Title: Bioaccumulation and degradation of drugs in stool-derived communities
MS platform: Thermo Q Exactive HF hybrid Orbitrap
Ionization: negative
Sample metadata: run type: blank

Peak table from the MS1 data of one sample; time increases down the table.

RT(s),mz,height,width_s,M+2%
45,139.001,4.2e4,4,-
45,109.029,3.9e4,3,-
46,291.200,1.9e5,8,-
46,241.041,1.6e5,9,-
46,165.019,1.6e5,5,-
46,305.216,1.3e5,8,-
46,217.013,8.2e4,6,-
46,191.928,7.8e4,11,-
46,381.019,7.4e4,3,-
46,165.000,6.1e4,14,-
46,164.016,4.5e4,3,-
46,247.119,4.5e4,5,-
46,345.038,4.4e4,3,-
46,261.018,4.2e4,5,-
46,369.044,2.0e5,2,-
46,230.960,1.7e5,2,-
46,325.012,1.1e5,6,-
46,136.862,9.3e4,9,-
46,127.050,6.5e4,3,-
46,275.114,6.4e4,7,-
47,159.007,2.3e5,8,-
47,337.107,1.4e5,2,-
47,327.069,9.4e4,6,-
47,173.002,9.3e4,31,-
47,253.010,8.5e4,8,-
47,237.036,8.2e4,9,-
47,178.051,8.2e4,3,-
47,175.002,8.1e4,10,-
47,179.056,8.0e4,21,-
47,298.079,8.0e4,5,-
47,235.003,7.3e4,4,-
47,269.042,6.4e4,7,-
47,221.024,6.3e4,4,-
47,135.005,6.0e4,6,-
47,317.023,5.7e4,21,-
47,189.017,4.8e4,12,-
47,391.023,4.2e4,3,-
47,176.997,2.4e5,74,-
47,268.060,2.4e5,8,-
47,215.056,1.4e5,15,-
47,111.007,8.8e4,6,-
47,387.027,7.3e4,10,-
47,427.040,6.2e4,5,-
47,229.088,6.0e4,3,-
47,295.041,5.8e4,7,-
47,61.996,5.8e4,10,-
47,286.996,5.5e4,13,-
47,349.030,3.5e4,11,-
47,184.078,2.3e5,5,-
47,183.780,1.8e5,6,-
47,279.085,1.3e5,4,-
47,114.019,1.1e5,77,-
47,312.010,1.1e5,7,-
47,363.028,9.8e4,8,-
47,313.032,9.5e4,6,-
47,492.037,8.6e4,2,-
47,251.015,8.1e4,13,-
47,347.017,7.7e4,6,-
47,405.932,7.5e4,7,-
47,83.049,7.0e4,3,-
47,126.904,6.5e4,4,-
47,341.140,6.1e4,3,-
47,305.005,5.7e4,18,-
48,184.037,1.6e5,4,-
48,136.070,1.2e5,3,-
48,371.016,1.1e5,7,-
48,465.101,1.1e5,5,-
48,91.793,1.1e5,4,-
48,103.003,9.7e4,7,-
48,141.016,9.1e4,5,-
48,82.070,8.6e4,4,-
48,138.085,8.0e4,5,-
48,341.005,7.7e4,14,-
48,114.989,7.1e4,13,-
48,287.013,7.0e4,13,-
48,227.973,7.0e4,6,-
48,388.148,6.1e4,2,-
48,395.035,6.1e4,9,-
48,663.010,5.9e4,4,-
48,118.454,4.3e4,3,-
48,104.928,4.1e4,3,-
48,329.140,2.5e5,4,-
48,484.087,2.2e5,4,-
48,182.388,1.9e5,6,-
48,405.128,1.4e5,5,-
48,327.017,1.3e5,7,-
48,301.982,1.3e5,3,-
48,535.084,1.3e5,5,-
48,279.070,1.1e5,5,-
48,347.918,1.1e5,6,-
48,315.028,9.4e4,19,-
48,312.949,9.1e4,6,-
48,249.019,9.1e4,4,-
48,450.095,8.5e4,4,-
48,91.794,8.5e4,4,-
48,322.081,8.5e4,3,-
48,419.034,7.6e4,5,-
48,187.018,6.8e4,12,-
48,673.169,6.8e4,4,-
48,374.011,6.0e4,6,-
48,311.016,5.8e4,6,-
48,751.112,5.8e4,4,-
48,142.995,5.5e4,13,-
48,124.954,5.3e4,12,-
48,403.021,5.2e4,23,-
49,75.008,1.7e5,28,-
49,272.979,1.6e5,8,-
49,351.123,1.2e5,6,-
49,267.010,1.1e5,6,-
49,421.092,1.1e5,5,-
49,100.003,1.1e5,8,-
49,82.953,1.0e5,6,-
49,328.016,8.3e4,4,-
49,245.066,8.3e4,5,-
49,429.066,8.0e4,5,-
49,567.150,8.0e4,3,-
49,265.148,7.0e4,25,-
49,211.000,6.5e4,3,-
49,274.996,6.3e4,70,-
49,361.033,5.3e4,3,-
49,171.047,2.0e5,5,-
49,72.992,1.2e5,8,-
49,403.935,1.0e5,7,-
49,353.024,9.2e4,17,-
49,118.040,4.2e4,4,-
49,112.962,2.0e5,6,-
49,325.073,1.2e5,5,-
49,235.003,6.3e4,4,-
49,111.008,6.0e4,3,-
49,148.918,4.7e4,7,-
49,215.009,4.4e4,5,-
50,189.057,1.4e5,6,-
50,217.052,1.3e5,8,-
50,397.000,1.2e5,9,-
50,271.096,1.1e5,3,-
50,221.005,9.4e4,6,-
50,149.994,8.7e4,25,-
50,270.100,7.7e4,2,-
50,147.938,6.4e4,18,-
50,209.078,6.3e4,3,-
50,318.984,2.5e5,8,-
50,113.007,1.9e5,5,-
50,133.011,1.3e5,2,-
50,524.925,1.0e5,3,-
50,104.025,6.6e4,45,-
50,350.995,5.6e4,3,-
50,194.924,5.1e4,38,-
50,146.971,5.0e4,22,-
50,132.029,4.5e4,21,-
50,427.041,4.0e4,5,-
50,263.014,4.0e4,5,-
51,289.107,7.6e4,4,-
51,166.979,5.9e4,8,-
51,386.972,4.9e4,3,-
51,262.950,4.8e4,3,-
51,136.040,4.6e4,15,-
51,233.930,4.5e4,60,-
52,179.014,1.7e5,6,-
52,244.975,1.7e5,10,-
52,134.013,1.1e5,5,-
52,151.022,9.9e4,5,-
52,88.008,8.6e4,8,-
52,312.965,7.8e4,4,-
52,153.015,7.6e4,7,-
52,118.022,4.9e4,5,-
52,335.014,4.8e4,51,-
52,161.026,4.6e4,4,-
52,206.915,4.4e4,4,-
52,307.856,3.9e4,8,-
52,73.029,1.9e5,4,-
52,213.038,7.0e4,9,-
52,231.029,5.7e4,3,-
52,234.946,5.2e4,12,-
52,207.069,4.8e4,6,-
52,152.018,4.7e4,10,-
52,263.853,4.4e4,12,-
52,212.985,4.2e4,8,-
52,218.013,4.2e4,3,-
52,139.986,4.1e4,8,-
52,185.006,4.0e4,5,-
52,130.016,4.0e4,4,-
52,281.005,3.8e4,4,-
52,150.001,3.8e4,8,-
52,173.087,3.1e4,6,-
52,165.983,3.0e4,2,-
52,178.018,1.4e5,6,-
52,151.019,9.4e4,5,-
52,87.924,9.3e4,39,-
52,207.931,8.0e4,34,-
52,150.023,6.7e4,6,-
52,327.161,4.2e4,4,-
52,308.864,3.8e4,3,-
52,317.043,3.7e4,3,-
52,103.024,3.6e4,3,-
52,195.026,3.5e4,4,-
53,272.970,7.8e4,6,-
53,203.021,6.8e4,4,-
53,159.939,5.5e4,12,-
53,98.955,4.8e4,7,-
53,158.011,4.5e4,4,-
53,351.028,3.5e4,5,-
53,129.975,3.1e4,3,-
53,109.009,3.0e4,3,-
53,138.987,2.3e5,12,-
53,160.935,2.0e5,12,-
53,133.011,1.8e5,5,-
53,132.015,1.0e5,6,-
53,106.016,5.6e4,7,-
53,131.013,4.7e4,5,-
53,161.002,3.5e4,14,-
53,177.022,2.9e4,3,-
53,150.915,2.8e4,3,-
53,262.942,2.5e4,3,-
54,107.012,1.2e5,7,-
54,202.998,8.7e4,9,-
54,164.983,5.6e4,6,-
54,150.026,5.3e4,5,-
54,237.916,4.5e4,8,-
54,198.954,4.4e4,10,-
54,264.992,4.1e4,7,-
54,217.013,4.1e4,3,-
54,126.904,3.8e4,5,-
54,120.990,2.9e4,3,-
54,61.009,1.0e5,8,-
54,137.990,7.1e4,9,-
54,192.023,3.2e4,4,-
54,243.087,3.2e4,12,-
54,486.766,2.7e4,2,-
54,185.002,2.2e4,3,-
54,174.964,5.9e4,17,-
54,166.050,4.0e4,7,-
54,145.014,3.9e4,5,-
54,241.033,3.9e4,2,-
54,212.916,2.9e4,3,-
55,349.867,8.0e4,26,-
55,228.883,5.6e4,8,-
55,265.850,4.3e4,18,-
55,326.830,3.6e4,7,-
55,294.831,3.5e4,11,-
55,65.014,3.3e4,3,-
55,115.014,2.6e4,3,-
55,238.912,1.3e5,8,-
55,184.993,5.1e4,12,-
55,100.953,3.4e4,5,-
55,82.040,3.0e4,4,-
55,495.029,2.8e4,2,-
56,108.045,3.6e4,3,-
56,285.037,3.3e4,6,-
56,185.045,5.5e4,13,-
56,151.001,3.2e4,3,-
56,308.864,2.7e4,4,-
56,609.558,2.6e4,2,-
56,252.981,6.5e4,21,-
56,296.999,3.2e4,5,-
56,128.009,5.6e4,9,-
56,319.021,4.2e4,4,-
56,277.011,3.1e4,4,-
57,298.879,3.6e4,4,-
57,173.926,2.1e5,43,-
57,129.936,8.8e4,42,-
57,377.024,3.6e4,14,-
57,285.000,3.5e4,6,-
57,85.029,2.9e4,7,-
57,297.017,2.9e4,2,-
57,262.002,5.4e4,50,-
57,445.032,4.1e4,4,-
57,227.056,3.5e4,9,-
57,192.993,3.2e4,2,-
57,315.009,3.1e4,2,-
57,383.034,3.1e4,2,-
57,148.021,2.6e4,2,-
57,112.003,2.5e4,3,-
57,151.039,2.2e4,3,-
58,132.015,4.5e4,4,-
58,365.007,2.8e4,4,-
58,147.006,2.5e4,3,-
58,387.843,3.3e4,17,-
58,135.006,3.1e4,4,-
58,162.017,2.6e4,3,-
58,121.010,3.2e4,7,-
58,94.029,2.4e4,2,-
59,399.027,3.7e4,6,-
59,339.027,2.9e4,2,-
59,325.030,2.7e4,4,-
59,188.949,5.8e4,10,-
59,115.020,3.5e4,4,-
59,345.038,3.1e4,3,-
59,368.999,2.4e4,3,-
59,91.019,7.8e4,11,-
59,269.022,4.1e4,4,-
59,206.988,3.5e4,7,-
59,140.035,3.2e4,9,-
59,192.023,3.1e4,5,-
59,169.086,2.9e4,2,-
59,137.986,2.8e4,3,-
59,433.031,2.6e4,3,-
59,71.013,2.5e4,2,-
59,479.034,2.4e4,1,-
59,109.029,4.0e4,7,-
59,215.056,3.7e4,14,-
59,357.018,3.0e4,5,-
59,349.049,2.7e4,2,-
59,212.916,2.4e4,2,-
60,211.022,3.6e4,4,-
60,437.024,3.0e4,6,-
60,257.947,4.4e4,2,-
60,216.944,1.9e5,5,-
60,206.915,1.1e5,4,-
60,99.008,9.3e4,7,-
60,252.994,3.6e4,9,-
60,208.912,3.5e4,2,-
60,284.932,3.5e4,3,-
60,140.996,3.2e4,12,-
60,215.051,3.0e4,6,-
60,389.006,2.9e4,4,-
60,341.836,2.9e4,2,-
60,203.092,2.7e4,2,-
60,465.019,2.4e4,3,-
61,157.011,4.6e4,20,-
61,305.005,4.4e4,7,-
61,200.950,4.4e4,37,-
61,77.004,4.3e4,18,-
61,293.024,3.9e4,4,-
61,297.000,3.7e4,2,-
61,288.965,3.6e4,4,-
61,385.012,3.5e4,4,-
61,194.023,3.3e4,2,-
61,102.019,3.1e4,13,-
61,267.026,3.0e4,3,-
61,174.977,2.8e4,2,-
61,91.029,2.7e4,2,-
61,152.035,2.7e4,4,-
61,421.012,2.6e4,3,-
61,99.044,1.2e5,10,-
61,238.995,4.2e4,18,-
61,345.018,3.9e4,6,-
61,320.999,3.6e4,3,-
61,261.098,3.5e4,6,-
61,433.012,3.3e4,9,-
61,225.015,3.2e4,5,-
61,467.034,2.5e4,6,-
61,185.006,6.2e4,6,-
61,233.970,5.4e4,43,-
61,242.907,4.5e4,7,-
61,172.954,3.0e4,4,-
61,164.016,2.8e4,4,-
61,183.848,2.7e4,2,-
62,103.919,4.2e4,21,-
62,261.018,4.1e4,9,-
62,359.016,3.2e4,2,-
62,272.883,3.2e4,5,-
62,198.018,2.5e4,5,-
62,388.841,4.4e4,37,-
62,100.953,4.3e4,6,-
62,192.066,3.8e4,18,-
62,120.990,3.7e4,6,-
62,375.028,3.6e4,10,-
62,247.020,3.4e4,13,-
62,241.911,3.3e4,5,-
62,383.034,3.0e4,6,-
62,98.906,2.7e4,2,-
62,431.033,2.9e4,4,-
62,221.842,2.6e4,3,-
62,419.016,2.4e4,2,-
62,334.997,2.4e4,5,-
62,163.897,4.5e4,38,-
62,117.042,2.7e4,2,-
62,433.031,2.6e4,3,-
63,285.909,7.0e4,44,-
63,169.050,6.7e4,9,-
63,128.009,5.1e4,8,-
63,190.976,5.0e4,27,-
63,349.030,3.8e4,13,-
63,326.830,3.5e4,8,-
63,94.029,3.4e4,2,-
63,82.953,3.3e4,12,-
63,110.024,3.0e4,17,-
63,164.035,2.9e4,2,-
63,235.908,2.9e4,5,-
63,334.864,2.8e4,2,-
63,359.033,2.6e4,5,-
63,142.978,4.5e4,38,-
63,139.001,3.6e4,10,-
63,297.017,3.5e4,4,-
63,381.036,2.7e4,3,-
63,239.903,6.2e4,54,-
63,159.029,3.9e4,8,-
63,169.086,3.0e4,5,-
64,148.021,3.1e4,4,-
64,223.900,2.3e4,2,-
64,451.039,3.7e4,41,-
64,150.001,3.0e4,5,-
64,231.007,3.3e4,11,-
64,80.974,2.9e4,2,-
65,221.903,6.7e4,38,-
65,264.947,4.1e4,17,-
65,581.527,4.0e4,26,-
65,117.918,3.7e4,2,-
65,124.954,3.5e4,14,-
65,162.998,3.2e4,3,-
